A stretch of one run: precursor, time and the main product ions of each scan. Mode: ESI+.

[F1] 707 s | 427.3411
(203.0524,789) (425.2877,189) (425.3628,196) (427.3393,10000)

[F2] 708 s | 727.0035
(323.2944,332) (685.4352,10000) (686.4405,5283) (687.4424,1160) (688.4478,209)

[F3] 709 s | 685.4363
(685.4363,10000)

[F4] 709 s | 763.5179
(101.0707,10000) (102.0709,532) (761.5767,1259) (763.5146,361)

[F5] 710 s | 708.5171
(333.1868,535) (439.1990,1065) (495.2691,3915) (496.2739,1498) (551.3282,4254) (552.3351,1348) (580.4078,505) (607.3901,4362) (608.3965,2051) (609.3980,764) (663.4562,3693) (664.4576,1726) (665.4622,619) (686.1259,553) (691.9600,613) (705.4869,601) (705.5384,854) (705.9840,1059) (706.2410,788) (706.4637,1317) (706.7318,710) (708.5244,10000)

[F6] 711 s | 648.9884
(645.4864,2102) (646.4980,2036) (647.4073,506) (647.4509,554) (648.9882,10000)

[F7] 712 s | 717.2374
(279.2028,584) (323.2998,592) (333.1916,1595) (380.2485,726) (409.2691,981) (583.3928,1273) (714.4288,801) (717.2370,10000)

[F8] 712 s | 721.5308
(289.1616,304) (323.2974,423) (333.1906,288) (475.2998,213) (562.3738,208) (580.9011,192) (685.4381,1197) (686.4542,202) (717.5122,261) (717.7432,230) (717.9916,934) (718.2473,347) (718.5375,228) (718.8831,696) (719.0742,450) (719.2799,428) (719.4724,337) (719.5270,762) (721.5341,10000)

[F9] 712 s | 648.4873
(645.4913,3931) (646.4946,1277) (648.4885,10000)

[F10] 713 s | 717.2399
(203.0537,552) (323.2942,828) (496.3331,607) (525.3525,696) (717.2405,10000)

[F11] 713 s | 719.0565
(323.2971,1371) (333.1870,1621) (389.2291,710) (438.2871,947) (525.3567,571) (580.3979,682) (715.5259,682) (716.0723,564) (716.2781,731) (716.6861,947) (716.8981,557) (716.9849,6118) (717.2394,10000) (717.4890,9248)

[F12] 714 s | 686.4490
(297.2808,367) (394.2393,399) (670.7894,460) (671.1163,362) (683.4413,474) (684.4930,464) (686.4509,10000)

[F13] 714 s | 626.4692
(394.9695,345) (476.9960,455) (540.0029,663) (541.0049,544) (559.0112,446) (622.9526,526) (623.0309,10000) (623.3735,336) (624.0325,2705) (626.4721,5312)

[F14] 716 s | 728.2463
(117.0910,484) (323.2936,2167) (324.2919,752) (421.2740,543) (451.3723,597) (678.4596,460) (685.4398,4263) (686.4391,1284) (687.4467,549) (691.4755,460) (725.4821,597) (726.5388,478) (728.2459,10000)

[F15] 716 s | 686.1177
(365.2182,942) (568.3649,1220) (671.1102,1003) (671.7772,918) (684.0135,1051) (686.1168,10000)

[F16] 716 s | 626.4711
(216.9236,483) (323.2934,465) (478.9942,615) (541.0103,1052) (559.0258,563) (623.0314,10000) (623.3775,511) (624.0322,2966) (626.4724,6353)

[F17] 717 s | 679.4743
(438.2838,10000) (474.6577,5767) (496.3275,5693) (663.4590,6279) (676.5010,6206) (677.4625,6426) (679.4708,8027)

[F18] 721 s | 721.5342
(289.1611,336) (323.2925,312) (324.3211,288) (333.1875,339) (498.6660,228) (512.6801,270) (685.4252,388) (717.4742,412) (717.7390,309) (717.9932,898) (718.2269,246) (718.4966,352) (718.6744,490) (718.8867,532) (719.0774,487) (719.2890,526) (719.4857,787) (719.5399,628) (721.5328,10000)

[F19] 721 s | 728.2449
(323.2994,713) (401.9243,516) (489.3181,564) (562.3707,639) (612.4131,707) (685.4425,1848) (686.4338,1291) (725.0490,557) (725.4851,537) (728.2465,10000)

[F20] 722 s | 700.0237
(289.1632,538) (323.2936,555) (680.7137,619) (680.9649,469) (698.4588,1580) (700.0233,10000)

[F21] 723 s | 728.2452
(323.2902,663) (438.2876,726) (685.4288,3428) (686.4473,1152) (725.0731,684) (725.1515,635) (726.4994,845) (728.2402,10000)

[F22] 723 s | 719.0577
(177.1156,372) (203.0531,381) (323.2951,1187) (371.2303,396) (554.3674,372) (580.9042,429) (583.3950,457) (680.4614,372) (699.4710,381) (716.0865,810) (716.2764,556) (716.6907,542) (716.9887,4753) (717.2333,10000) (717.4893,7266) (719.0666,1168)

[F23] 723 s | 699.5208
(203.0509,415) (240.2296,500) (257.1899,524) (323.2946,792) (558.3921,547) (680.9684,519) (699.5202,10000)

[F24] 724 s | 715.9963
(333.1894,7981) (368.2389,7810) (453.2909,7366) (496.3185,8863) (511.3342,10000) (712.9966,7719)

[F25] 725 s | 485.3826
(485.3817,10000)

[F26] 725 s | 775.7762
(184.1714,622) (435.2793,438) (473.9895,443) (504.6585,392) (599.3914,449) (657.4370,418) (772.5704,709) (773.0600,398) (773.5679,958) (774.0684,1554) (775.7762,10000)

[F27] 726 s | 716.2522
(323.2928,10000) (447.2935,9636) (482.3094,7910) (670.4592,7090) (713.5266,7275)

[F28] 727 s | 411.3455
(184.9776,381) (411.3440,10000)

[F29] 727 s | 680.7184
(186.1225,627) (240.2371,538) (257.1895,505) (351.7306,659) (435.2908,736) (438.2912,563) (487.3175,582) (496.3183,518) (525.3504,697) (554.3765,538) (583.8874,653) (641.4252,531) (677.4805,1120) (678.5021,1120) (679.0330,1068) (680.7122,10000)

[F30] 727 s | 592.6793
(90.9764,223) (135.0027,202) (158.9624,250) (203.0507,231) (589.4180,295) (592.6763,10000)

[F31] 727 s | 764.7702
(351.8895,460) (373.2373,641) (489.6522,495) (496.3334,897) (723.4765,443) (761.5728,1543) (762.5493,443) (764.7713,10000)

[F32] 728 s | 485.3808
(135.0042,408) (158.9664,334) (483.4045,383) (485.3802,10000)

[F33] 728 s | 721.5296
(323.2959,276) (333.1843,393) (685.4305,364) (717.7337,789) (717.9966,939) (718.2391,582) (718.5518,487) (718.6758,466) (718.8705,811) (719.0706,1084) (719.2779,520) (719.4686,342) (719.5427,797) (719.6688,287) (721.5324,10000)

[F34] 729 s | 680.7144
(297.2869,449) (409.2670,471) (438.2886,567) (467.3050,505) (487.3177,460) (496.3306,578) (496.8292,583) (583.3918,477) (583.8932,578) (641.4367,471) (677.5079,892) (678.5095,1398) (678.9783,522) (679.0144,977) (680.7114,10000)

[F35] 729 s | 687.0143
(685.4406,2150) (687.0118,10000)

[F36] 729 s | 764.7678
(101.0700,642) (424.2798,670) (525.3533,831) (664.4357,600) (728.2332,608) (728.5164,635) (728.7495,677) (753.7670,691) (761.5746,2032) (762.5729,1089) (764.7697,10000)

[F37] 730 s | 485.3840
(135.0045,364) (485.3824,10000)

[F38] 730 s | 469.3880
(135.0053,432) (466.5359,2688) (467.5363,1365) (469.3858,10000)

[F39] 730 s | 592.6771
(589.4066,249) (590.4145,337) (590.6666,229) (592.6748,10000)

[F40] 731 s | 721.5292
(323.2967,538) (333.1882,469) (388.2437,417) (580.3979,680) (591.3892,438) (680.7257,443) (685.4385,922) (706.7325,538) (717.4286,427) (717.4973,806) (717.7436,1560) (717.9943,1698) (718.2435,1086) (718.5104,833) (718.6721,554) (718.8771,1260) (719.0729,1360) (719.2762,543) (719.5300,764) (719.6924,511) (721.5348,10000)

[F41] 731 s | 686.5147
(270.8989,339) (297.2811,368) (496.3303,327) (558.3949,551) (684.5163,315) (686.5128,10000)

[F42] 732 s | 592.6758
(589.4189,204) (590.6555,207) (592.6771,10000)

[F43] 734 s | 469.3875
(135.0029,569) (466.5364,3645) (467.5368,2003) (469.3863,10000)

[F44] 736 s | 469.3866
(466.5339,2598) (467.5395,1456) (469.3861,10000)

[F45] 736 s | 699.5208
(323.2973,246) (385.2503,173) (438.2934,161) (558.3842,256) (576.9056,159) (680.9694,267) (696.9718,157) (699.5187,10000)

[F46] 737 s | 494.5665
(493.3281,269) (494.5645,10000)

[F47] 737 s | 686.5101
(257.1897,461) (297.2819,556) (683.4385,520) (684.4391,362) (686.5140,10000)

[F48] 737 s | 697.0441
(240.2390,5962) (289.1611,6523) (323.3014,10000) (324.2932,5342) (694.0188,6147) (694.5219,5776) (694.9920,5342) (695.2266,8760) (695.4677,6523)

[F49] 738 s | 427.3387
(326.4332,206) (387.2386,277) (427.3394,10000)

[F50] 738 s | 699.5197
(133.0832,186) (134.9994,168) (289.1573,202) (323.2920,278) (333.1790,155) (433.2502,176) (558.3890,292) (558.8928,174) (680.4623,215) (680.7171,225) (680.9626,164) (699.5190,10000)

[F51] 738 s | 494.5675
(135.0027,269) (242.2806,220) (298.3505,209) (494.5660,10000)

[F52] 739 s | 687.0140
(297.2778,505) (684.4578,525) (685.4448,2206) (687.0178,10000)

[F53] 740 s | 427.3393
(425.3649,202) (427.3394,10000)

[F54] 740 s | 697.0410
(132.9862,3528) (226.9489,3572) (240.2296,4197) (257.1918,4019) (323.2886,10000) (680.9587,4731) (694.9880,4375) (695.4857,3884)

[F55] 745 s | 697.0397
(289.1656,5176) (323.2948,4719) (377.2211,2440) (558.8888,3271) (681.4647,2198) (694.9779,5200) (695.2241,10000) (695.4622,3540)

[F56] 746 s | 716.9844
(496.8358,969) (713.5329,1131) (714.0247,938) (716.9880,10000)

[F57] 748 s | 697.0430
(222.9789,3691) (226.9507,3076) (323.2967,6040) (558.3857,2922) (558.8848,2961) (680.4572,4885) (680.9756,3616) (694.0191,4961) (694.9781,4653) (695.2224,10000) (695.4702,6499)

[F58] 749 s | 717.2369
(158.9673,742) (203.0551,670) (337.2117,485) (380.2486,533) (713.5273,473) (714.0281,503) (717.2355,10000)

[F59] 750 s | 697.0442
(467.3025,3386) (558.3954,3005) (680.9719,3069) (693.5035,2754) (694.9803,3386) (695.2294,9336) (695.4717,10000)

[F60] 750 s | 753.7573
(410.2651,509) (511.8328,386) (554.3763,455) (612.8987,406) (750.5430,392) (751.5532,1835) (752.0585,1516) (753.7592,10000)

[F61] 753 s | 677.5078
(135.0028,332) (331.2126,293) (467.3090,328) (583.3918,325) (612.9108,339) (670.4559,371) (674.4886,285) (674.5392,417) (675.5097,757) (677.5083,10000)

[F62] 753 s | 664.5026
(158.9635,424) (203.0498,375) (297.2827,516) (622.0247,390) (661.4957,959) (664.4974,10000)

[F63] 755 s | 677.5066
(536.8821,294) (674.5156,728) (675.5012,1155) (677.5054,10000)

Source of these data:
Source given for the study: food metagenome
Acquired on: maXis
Material: beverage_nondairy_fermented_tea_flavored
Extract: ethanol
Method: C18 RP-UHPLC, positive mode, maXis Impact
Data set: GFOP - Food - Plate8 normalLQ
